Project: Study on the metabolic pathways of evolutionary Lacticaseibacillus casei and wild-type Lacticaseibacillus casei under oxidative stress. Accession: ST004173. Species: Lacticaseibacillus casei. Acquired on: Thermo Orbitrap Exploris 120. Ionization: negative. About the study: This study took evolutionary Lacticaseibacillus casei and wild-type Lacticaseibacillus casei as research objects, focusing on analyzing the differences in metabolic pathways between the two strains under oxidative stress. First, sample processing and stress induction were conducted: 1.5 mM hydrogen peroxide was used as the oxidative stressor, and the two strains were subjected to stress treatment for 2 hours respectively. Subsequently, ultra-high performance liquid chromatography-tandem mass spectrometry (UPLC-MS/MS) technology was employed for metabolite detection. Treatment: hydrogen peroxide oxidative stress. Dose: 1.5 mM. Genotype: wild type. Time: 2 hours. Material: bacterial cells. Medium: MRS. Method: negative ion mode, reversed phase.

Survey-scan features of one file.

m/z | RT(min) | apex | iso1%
352.903 | 0.60 | 2.2e6 | -
390.859 | 0.60 | 2.2e6 | -
406.834 | 0.60 | 1.5e6 | -
306.898 | 0.60 | 1.5e6 | -
200.018 | 0.60 | 1.2e6 | -
124.052 | 0.60 | 1.2e6 | -
258.070 | 0.60 | 9.9e5 | -
74.025 | 0.60 | 2.8e6 | -
202.083 | 0.60 | 2.4e6 | -
161.057 | 0.60 | 2.0e6 | -
253.131 | 0.60 | 1.6e6 | -
145.062 | 0.60 | 1.5e6 | -
202.012 | 0.60 | 1.4e6 | -
188.068 | 0.60 | 1.1e6 | -
72.993 | 0.60 | 9.1e5 | -
340.125 | 0.60 | 6.1e5 | -
229.023 | 0.61 | 3.2e6 | -
363.981 | 0.61 | 3.2e6 | -
369.058 | 0.61 | 2.8e6 | -
205.083 | 0.61 | 2.2e6 | -
586.994 | 0.61 | 2.1e6 | -
236.078 | 0.61 | 1.5e6 | -
154.928 | 0.61 | 1.4e6 | -
175.072 | 0.61 | 1.3e6 | -
232.094 | 0.61 | 1.0e6 | -
433.134 | 0.61 | 6.6e5 | -
250.093 | 0.61 | 3.1e6 | -
630.818 | 0.61 | 3.0e6 | -
219.062 | 0.61 | 2.9e6 | -
565.011 | 0.61 | 2.6e6 | -
312.025 | 0.61 | 2.4e6 | -
128.035 | 0.61 | 2.4e6 | -
246.073 | 0.61 | 2.2e6 | -
102.056 | 0.61 | 1.9e6 | -
572.009 | 0.61 | 1.8e6 | -
656.039 | 0.61 | 1.8e6 | -
162.041 | 0.61 | 1.7e6 | -
296.895 | 0.61 | 1.6e6 | -
176.057 | 0.61 | 1.5e6 | -
290.028 | 0.61 | 1.4e6 | -
711.220 | 0.61 | 8.1e5 | -
275.125 | 0.61 | 7.5e5 | -
386.130 | 0.62 | 2.9e6 | -
297.040 | 0.62 | 2.8e6 | -
229.012 | 0.62 | 2.5e6 | -
272.065 | 0.62 | 2.3e6 | -
124.007 | 0.62 | 2.0e6 | -
322.055 | 0.62 | 1.8e6 | -
171.006 | 0.62 | 1.7e6 | -
392.060 | 0.62 | 1.7e6 | -
287.029 | 0.62 | 1.6e6 | -
258.038 | 0.62 | 1.4e6 | -
273.049 | 0.62 | 1.4e6 | -
378.098 | 0.62 | 1.3e6 | -
227.066 | 0.62 | 1.1e6 | -
264.109 | 0.62 | 1.0e6 | -
280.104 | 0.62 | 3.0e6 | -
262.015 | 0.62 | 3.0e6 | -
391.076 | 0.62 | 2.7e6 | -
292.072 | 0.62 | 2.4e6 | -
648.002 | 0.62 | 2.0e6 | -
333.059 | 0.62 | 2.0e6 | -
357.104 | 0.62 | 2.0e6 | -
488.162 | 0.62 | 1.7e6 | -
242.080 | 0.62 | 1.6e6 | -
268.983 | 0.62 | 1.2e6 | -
320.039 | 0.62 | 1.0e6 | -
171.041 | 0.62 | 9.6e5 | -
216.030 | 0.62 | 6.3e5 | -
453.101 | 0.63 | 2.4e6 | -
355.064 | 0.63 | 1.8e6 | -
346.044 | 0.63 | 1.6e6 | -
634.056 | 0.63 | 1.6e6 | -
182.013 | 0.63 | 1.6e6 | -
701.191 | 0.63 | 1.5e6 | -
455.081 | 0.63 | 1.4e6 | -
549.168 | 0.63 | 1.3e6 | -
239.077 | 0.63 | 1.2e6 | -
221.984 | 0.63 | 1.1e6 | -
341.999 | 0.63 | 1.1e6 | -
331.054 | 0.63 | 2.3e6 | -
460.063 | 0.63 | 1.8e6 | -
164.039 | 0.63 | 1.7e6 | -
99.009 | 0.63 | 1.6e6 | -
725.915 | 0.63 | 1.0e6 | -
276.021 | 0.63 | 9.8e5 | -
152.996 | 0.64 | 2.7e6 | -
410.002 | 0.64 | 2.6e6 | -
292.044 | 0.64 | 2.4e6 | -
424.068 | 0.64 | 2.1e6 | -
797.093 | 0.64 | 2.1e6 | -
294.928 | 0.64 | 2.0e6 | -
327.093 | 0.64 | 1.5e6 | -
307.044 | 0.64 | 1.4e6 | -
446.047 | 0.64 | 1.3e6 | -
300.049 | 0.64 | 1.1e6 | -
125.024 | 0.64 | 6.8e5 | -
539.139 | 0.64 | 2.9e6 | -
488.877 | 0.64 | 2.7e6 | -
304.044 | 0.64 | 2.6e6 | -
